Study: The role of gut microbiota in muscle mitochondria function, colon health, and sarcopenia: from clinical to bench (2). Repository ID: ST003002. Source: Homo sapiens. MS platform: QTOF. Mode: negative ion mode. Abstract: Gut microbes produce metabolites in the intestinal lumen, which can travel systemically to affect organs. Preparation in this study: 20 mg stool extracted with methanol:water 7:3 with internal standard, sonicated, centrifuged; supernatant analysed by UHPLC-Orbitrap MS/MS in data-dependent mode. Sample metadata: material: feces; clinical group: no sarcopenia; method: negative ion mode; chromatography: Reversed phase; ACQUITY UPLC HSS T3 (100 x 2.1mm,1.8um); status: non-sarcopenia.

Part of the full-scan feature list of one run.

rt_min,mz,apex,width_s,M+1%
10.53,138.890,3.4e2,11,-
10.55,409.249,3.7e2,3,-
10.56,373.274,8.0e2,3,-
10.58,235.820,4.3e2,4,-
10.58,307.203,3.4e2,3,-
10.58,334.222,3.3e2,3,-
10.58,174.967,2.8e2,6,-
10.61,160.938,2.6e2,3,-
10.61,101.925,3.7e2,2,-
10.68,768.861,5.3e2,214,-
10.70,500.912,4.7e2,95,-
10.73,599.365,4.2e2,15,-
10.74,983.989,3.7e2,53,-
10.74,325.183,3.1e2,6,-
10.85,311.168,1.1e3,15,-
10.87,101.925,2.8e2,3,-
10.88,174.967,3.1e2,6,-
10.90,253.793,1.1e3,6,-
10.90,786.838,3.5e2,4,-
10.91,114.989,3.0e2,7,-
10.95,199.850,5.4e2,24,-
10.95,455.351,7.0e2,4,-
10.97,364.937,7.2e2,127,-
10.97,241.217,6.4e2,4,-
10.98,628.869,2.8e2,5,-
10.99,236.816,8.2e2,7,-
10.99,481.297,4.1e2,13,-
11.05,365.245,1.1e3,3,-
11.05,429.192,4.3e2,2,-
11.05,101.925,3.0e2,7,-
11.05,280.235,4.4e2,9,-
11.05,178.843,3.2e2,3,-
11.06,138.890,7.5e2,7,-
11.06,159.919,5.8e2,15,-
11.06,84.939,4.0e2,8,-
11.08,441.136,8.3e2,4,38
11.09,340.867,3.2e2,3,-
11.10,258.864,8.4e2,11,-
11.10,162.913,8.2e2,22,-
11.10,379.156,8.1e2,6,-
11.10,180.843,2.7e2,4,-
11.10,113.926,5.2e2,29,-
11.10,79.958,4.0e2,7,-
11.10,190.945,2.7e2,4,-
11.11,163.913,2.5e2,3,-
11.20,146.966,3.2e2,5,-
11.20,174.967,4.5e2,33,-
11.21,110.984,8.9e2,160,-
11.21,161.881,3.8e2,4,-
11.22,153.868,1.1e3,5,-
11.22,155.865,9.2e2,4,-
11.25,253.794,5.3e2,12,-
11.25,255.791,3.4e2,5,-
11.27,325.183,8.7e2,19,-
11.30,520.908,8.9e2,155,-
11.32,204.970,6.3e2,80,-
11.39,114.990,3.1e2,15,-
11.39,465.302,3.9e2,18,-
11.40,634.888,5.6e2,161,-
11.42,268.953,9.5e2,155,-
11.43,339.199,4.3e2,16,-
11.44,249.963,5.2e2,94,-
11.45,236.816,5.2e2,16,-
11.47,1036.991,6.7e2,233,-
11.47,216.853,3.0e2,5,-
11.47,199.850,2.9e2,4,-
11.49,650.865,5.8e2,204,-
11.49,248.902,4.1e2,5,-
11.49,786.839,3.6e2,5,-
11.50,155.865,3.8e2,3,-
11.50,146.966,2.8e2,4,-
11.51,153.868,3.2e2,10,-
11.55,443.151,3.7e2,2,-
11.55,160.939,3.5e2,3,-
11.55,138.891,3.4e2,5,-
11.56,355.157,7.7e2,3,-
11.57,514.891,1.1e3,187,-
11.59,174.967,3.5e2,13,-
11.61,339.199,2.6e2,4,-
11.62,983.991,2.5e2,6,-
11.64,197.962,2.7e2,4,-
11.67,103.977,3.2e2,6,-
11.70,138.890,3.6e2,3,-
11.70,146.966,3.3e2,9,-
11.72,216.852,3.3e2,2,-
11.73,363.941,8.9e2,144,-
11.73,284.931,6.3e2,108,-
11.73,114.990,3.7e2,13,-
11.74,612.893,4.2e2,97,-
11.76,103.977,3.6e2,2,-
11.77,97.931,2.9e2,5,-
11.80,340.866,3.8e2,3,-
11.80,190.944,3.3e2,5,-
11.81,114.990,4.4e2,17,-
11.81,216.853,4.3e2,3,-
11.82,84.939,3.8e2,5,-
11.82,138.891,2.6e2,4,-
11.84,393.276,5.0e2,3,-
11.84,243.916,3.7e2,7,-
11.86,234.819,4.2e2,11,-
11.87,786.838,3.2e2,9,-
11.89,499.915,6.4e2,88,-
11.91,529.866,7.4e2,73,-
11.91,60.988,5.3e2,187,-
11.93,174.967,3.3e2,9,-
11.96,469.912,3.3e2,5,-
11.98,770.861,4.1e2,53,-
12.00,628.870,3.1e2,5,-
12.03,226.978,8.1e2,73,-
12.06,174.967,3.9e2,8,-
12.07,201.906,1.1e3,2,-
12.07,97.931,5.3e2,3,-
12.07,79.958,3.8e2,5,-
12.07,311.168,3.3e2,2,-
12.08,366.224,1.1e3,2,-
12.08,197.962,1.0e3,3,-
12.08,103.977,9.3e2,3,-
12.08,485.281,8.1e2,3,-
12.08,119.947,7.8e2,2,-
12.08,156.944,7.4e2,4,-
12.09,639.553,6.0e2,3,-
12.09,276.991,3.5e2,2,-
12.10,101.002,1.2e3,4,-
12.10,527.256,1.0e3,2,-
12.10,138.019,4.3e2,2,-
12.11,635.450,3.0e2,2,-
12.12,269.248,8.0e2,5,-
12.12,255.232,7.3e2,4,-
12.12,279.232,4.6e2,3,-
12.13,365.030,8.2e2,2,-
12.13,465.301,5.8e2,7,-
12.13,201.957,7.5e2,2,-
12.13,439.236,7.1e2,3,-
12.13,538.995,5.1e2,7,-
12.14,157.035,1.1e3,3,-
12.14,346.011,8.3e2,2,-
12.14,599.004,7.5e2,2,-
12.14,254.997,4.2e2,2,-
12.14,618.974,3.5e2,3,-
12.14,696.980,3.5e2,5,-
12.15,176.983,5.6e2,2,-
12.15,756.994,5.3e2,3,-
12.16,536.971,1.1e3,4,-
12.16,674.990,1.0e3,3,-
12.16,174.992,7.5e2,7,-
12.16,554.945,6.1e2,4,-
12.16,694.960,6.0e2,3,-
12.16,412.985,3.7e2,5,-
12.16,774.968,3.7e2,3,-
12.17,772.970,1.2e3,3,-
12.17,848.956,9.0e2,2,-
12.17,474.966,7.8e2,7,-
12.17,710.937,5.8e2,3,-
12.17,352.943,4.7e2,9,-
12.17,129.024,4.4e2,8,-
12.18,156.982,1.1e3,6,-
12.18,708.940,1.0e3,3,-
12.18,175.962,7.9e2,6,-
12.18,790.943,7.1e2,4,-
12.18,131.973,7.1e2,6,-
12.18,568.925,5.7e2,3,-
12.18,396.958,5.1e2,3,-
12.18,428.961,4.5e2,3,-
12.18,570.921,4.4e2,3,-
12.18,634.951,4.3e2,3,-
12.18,652.924,3.7e2,2,-
12.18,416.926,3.1e2,2,-
12.18,368.923,8.5e2,6,-
12.18,632.956,7.9e2,5,-
12.18,414.929,6.9e2,4,-
12.18,377.966,6.6e2,9,-
12.18,370.919,6.4e2,6,-
12.18,334.975,5.8e2,9,-
12.18,388.888,5.3e2,7,-
12.18,413.912,5.1e2,7,-
12.19,238.969,6.4e2,8,-
12.19,202.987,3.8e2,7,-
12.19,415.907,3.5e2,6,-
12.19,177.958,3.4e2,5,-
12.19,476.962,3.1e2,5,-
12.20,237.950,1.0e3,8,-
12.20,386.892,5.4e2,5,-
12.20,372.885,5.3e2,11,-
12.20,350.947,4.7e2,11,-
12.20,151.061,4.0e2,9,-
12.20,190.983,3.9e2,3,-
12.21,270.974,9.3e2,11,-
12.21,212.927,8.5e2,9,-
12.21,379.961,7.1e2,9,-
12.22,176.986,6.1e2,10,-
12.22,231.978,5.3e2,8,-
12.22,316.978,3.9e2,8,-
12.23,204.000,8.0e2,7,-
12.23,370.890,4.3e2,6,-
12.23,221.024,3.9e2,4,-
12.23,394.281,3.1e2,4,-
12.24,181.072,5.1e2,11,-
12.25,352.917,8.2e2,10,-
12.25,274.918,6.2e2,11,-
12.25,361.988,5.8e2,9,-
12.25,279.233,4.3e2,10,-
12.26,381.957,4.5e2,8,-
12.26,143.991,3.0e2,5,-
12.27,296.898,3.8e2,4,-
12.28,214.896,6.5e2,8,-
12.28,215.901,4.5e2,5,-
12.28,981.015,3.5e2,14,-
12.28,61.989,1.1e3,8,-
12.28,129.871,4.7e2,6,-
12.28,150.938,4.4e2,8,-
12.28,159.940,3.5e2,4,-
12.29,213.905,5.3e2,5,-
12.29,103.977,5.3e2,7,-
12.29,186.886,4.9e2,11,-
12.29,190.979,4.0e2,7,-
12.30,276.931,6.0e2,7,-
12.30,212.901,6.0e2,7,-
12.31,240.924,9.7e2,4,-
12.31,178.951,4.6e2,8,-
12.31,242.919,3.2e2,3,-
12.32,194.956,1.0e3,9,-
12.32,148.968,5.4e2,23,-
12.32,188.882,4.8e2,9,-
12.32,101.002,4.0e2,10,-
12.33,232.872,3.3e2,7,-
12.33,145.865,1.1e3,3,-
12.33,191.857,8.8e2,5,-
12.33,189.861,8.8e2,4,-
12.33,216.881,6.6e2,4,-
12.33,147.861,5.1e2,3,-
12.33,141.937,4.1e2,3,-
12.33,206.974,3.3e2,4,-
12.34,170.833,4.8e2,2,-
12.34,218.876,4.8e2,3,-
12.34,245.895,2.9e2,2,-
12.35,179.910,4.8e2,2,-
12.35,168.834,3.4e2,4,-
12.36,168.913,8.0e2,9,-
12.36,134.867,6.1e2,14,-
12.36,294.853,2.6e2,5,-
12.36,499.916,2.5e2,2,-
12.37,166.835,1.1e3,5,-
12.37,190.853,8.4e2,7,-
12.37,955.968,8.4e2,4,-
12.37,223.848,5.7e2,2,-
12.37,172.882,5.5e2,13,-
12.37,94.981,4.7e2,3,-
12.37,192.849,3.3e2,3,-
12.37,277.770,3.1e2,6,-
12.37,250.873,2.9e2,3,-
12.38,193.816,1.0e3,21,-
12.38,171.889,7.5e2,3,-
12.38,92.929,5.9e2,5,-
12.38,144.869,5.3e2,2,-
12.38,173.886,5.0e2,4,-
12.38,170.910,6.4e2,7,-
12.38,188.856,5.8e2,11,-
12.38,198.808,5.7e2,23,-
12.39,216.854,8.2e2,7,-
12.39,253.846,3.9e2,9,-
12.40,256.847,3.7e2,4,-
12.40,163.840,2.5e2,2,-
12.41,198.907,1.0e3,17,-
12.41,241.793,9.6e2,11,-
12.41,97.932,7.6e2,10,-
12.41,217.868,5.1e2,7,-
12.41,161.914,3.3e2,4,-
12.41,280.867,3.1e2,4,-
12.41,83.932,3.0e2,5,-
12.41,257.924,2.8e2,3,-
12.42,146.966,1.1e3,16,-
12.42,245.895,9.9e2,4,-
12.42,115.921,5.0e2,12,-
12.42,218.874,4.2e2,9,-
12.43,222.952,1.2e3,15,-
12.43,216.880,5.8e2,8,-
12.43,97.960,4.3e2,11,-
12.43,983.989,3.7e2,27,-
12.43,243.791,5.1e2,12,-
12.44,201.906,4.1e2,12,-
12.45,259.816,9.0e2,9,-
12.45,179.910,3.1e2,3,-
12.46,141.937,3.4e2,7,-
12.46,150.939,3.3e2,6,-
12.47,177.913,8.9e2,7,-
12.47,132.867,3.5e2,12,-
12.48,255.232,3.8e2,9,-
12.49,223.845,5.3e2,6,-
12.49,981.015,3.5e2,8,-
12.51,201.835,3.9e2,13,-
12.52,119.947,4.6e2,21,-
12.54,173.886,3.8e2,9,-
12.54,201.890,3.0e2,8,-
12.55,196.811,3.5e2,18,-
12.55,232.874,2.7e2,3,-
12.56,181.839,3.4e2,8,-
12.56,255.860,2.4e2,4,-
12.57,145.863,2.5e2,2,-
12.57,217.869,4.4e2,3,-
12.58,184.885,3.1e2,6,-
12.59,177.845,8.0e2,11,-
12.60,223.848,7.9e2,9,-
12.61,179.841,7.4e2,13,-
12.62,125.874,7.2e2,13,-
12.62,127.871,6.7e2,13,-
12.62,122.894,5.3e2,9,-
12.65,82.954,5.7e2,69,-
12.65,181.937,4.3e2,9,-
12.66,255.232,3.1e2,9,-
12.68,358.839,3.0e2,2,-
12.69,374.805,6.4e2,27,-
12.69,272.828,3.9e2,5,-
12.70,243.845,7.5e2,16,-
12.70,196.885,6.1e2,12,-
12.70,95.952,2.8e2,15,-
12.71,178.951,1.1e3,26,-
12.71,314.874,7.0e2,20,-
12.71,368.789,6.3e2,16,-
12.71,257.924,4.9e2,24,-
12.71,250.847,3.1e2,9,-
12.72,352.823,1.1e3,18,-
12.72,332.837,3.5e2,9,-
12.72,143.915,3.4e2,7,-
12.72,178.963,6.1e2,5,-
12.72,87.926,5.3e2,25,-
12.72,115.921,5.2e2,6,-
12.72,384.760,4.7e2,17,-
12.72,249.843,3.2e2,4,-
12.72,260.874,2.8e2,4,-
12.73,226.824,2.7e2,3,-
12.74,259.838,3.6e2,5,-
12.77,367.788,5.5e2,22,-
12.77,287.831,4.5e2,24,-
12.77,450.789,4.0e2,12,-
12.77,196.924,3.3e2,11,-
12.78,167.904,3.4e2,15,-
12.79,152.918,5.4e2,19,-
12.79,503.701,5.2e2,21,-
12.79,218.905,5.1e2,16,-
12.79,271.835,3.4e2,13,-
12.80,270.829,8.3e2,25,-
12.80,248.845,7.0e2,15,-
12.80,113.989,3.4e2,16,-
12.80,390.772,3.1e2,11,-
12.81,80.957,2.8e2,7,-
12.82,238.889,7.4e2,18,-
12.82,346.814,5.0e2,22,-
12.82,265.918,3.8e2,12,-
12.82,212.901,3.5e2,21,-
12.82,150.938,7.7e2,18,-
12.82,336.857,5.3e2,25,-
12.82,218.887,4.9e2,13,-
12.82,245.865,3.5e2,4,-
12.83,389.769,5.9e2,28,-
12.84,203.858,3.2e2,5,-
12.87,195.877,2.8e2,11,-
12.87,183.877,4.0e2,36,-
12.87,281.248,3.4e2,2,-
12.88,249.837,4.3e2,8,-
12.91,245.844,3.3e2,3,-
12.92,178.962,5.2e2,6,-
12.92,196.924,3.5e2,3,-
12.92,226.824,3.1e2,10,-
12.92,249.841,2.8e2,2,-
12.93,329.842,5.8e2,34,-
12.94,180.830,4.0e2,26,-
12.94,203.858,3.9e2,34,-
12.94,405.827,3.0e2,18,-
12.95,194.888,3.7e2,4,-
12.95,983.990,2.9e2,14,-
12.95,223.822,2.9e2,6,-
12.96,167.906,2.6e2,4,-
12.96,981.017,2.5e2,6,-
12.97,198.808,2.7e2,7,-
12.99,172.881,3.2e2,6,-
12.99,393.893,2.9e2,26,-
12.99,260.873,2.9e2,4,-
13.00,305.797,5.1e2,46,-
13.01,221.824,5.8e2,14,-
13.02,223.822,2.9e2,7,-
13.02,118.928,2.8e2,5,-
13.05,245.865,5.7e2,14,-
13.05,281.248,3.1e2,7,-
13.06,181.937,3.2e2,3,-
13.10,255.821,3.3e2,11,-
13.11,178.962,3.7e2,6,-
13.11,281.248,3.3e2,6,-
13.14,255.232,3.6e2,17,-
13.14,189.858,2.9e2,3,-
13.15,221.825,5.5e2,8,-
13.16,87.926,3.2e2,8,-
13.16,172.880,2.7e2,4,-
13.17,186.883,3.4e2,5,-
13.18,247.866,3.7e2,4,-
13.19,238.890,3.2e2,7,-
13.19,273.826,2.6e2,8,-
13.20,238.886,3.0e2,4,-
13.21,981.015,3.3e2,20,-
13.22,255.821,3.9e2,21,-
13.22,248.846,3.5e2,8,-
